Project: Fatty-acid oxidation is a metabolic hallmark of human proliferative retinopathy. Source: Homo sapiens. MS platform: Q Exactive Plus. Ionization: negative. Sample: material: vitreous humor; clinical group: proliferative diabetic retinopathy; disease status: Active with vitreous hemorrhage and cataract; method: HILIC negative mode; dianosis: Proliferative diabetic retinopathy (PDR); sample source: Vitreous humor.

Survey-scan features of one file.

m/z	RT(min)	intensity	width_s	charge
100.934	2.37	6.3e5	12	-
287.044	2.37	1.6e5	13	-
169.963	2.37	1.5e5	12	-
144.103	2.38	2.5e5	7	-
175.036	2.38	2.2e5	2	-
119.017	2.38	7.5e5	16	1
179.048	2.39	2.7e5	3	-
76.970	2.39	1.6e6	2	-
101.024	2.39	1.1e6	13	-
379.083	2.39	3.1e5	18	-
141.001	2.39	1.4e5	7	-
175.050	2.39	1.7e5	12	-
130.062	2.40	2.2e5	2	-
378.090	2.41	1.6e5	4	-
131.091	2.41	1.6e6	3	-
109.996	2.41	2.6e5	32	-
130.082	2.41	1.5e5	5	-
121.030	2.42	1.5e5	5	-
180.055	2.43	4.3e5	5	-
179.063	2.43	3.6e5	3	-
85.029	2.43	2.3e5	1	-
76.970	2.43	1.4e6	6	-
239.023	2.43	6.5e5	14	-
179.064	2.43	4.7e5	10	-
355.107	2.43	1.7e5	10	-
85.029	2.44	1.7e5	4	-
88.040	2.46	1.2e6	3	-
326.146	2.46	2.7e5	7	-
99.009	2.46	1.7e5	8	-
201.038	2.47	2.2e5	13	-
212.090	2.48	1.3e6	10	-
179.049	2.48	5.4e5	7	-
162.049	2.48	1.8e5	14	-
261.059	2.49	5.2e5	12	1
113.802	2.49	1.6e5	8	-
342.159	2.49	6.9e5	9	-
356.175	2.49	3.8e5	10	-
304.053	2.49	3.4e5	9	1
88.040	2.50	1.7e6	2	-
132.092	2.50	2.0e5	7	-
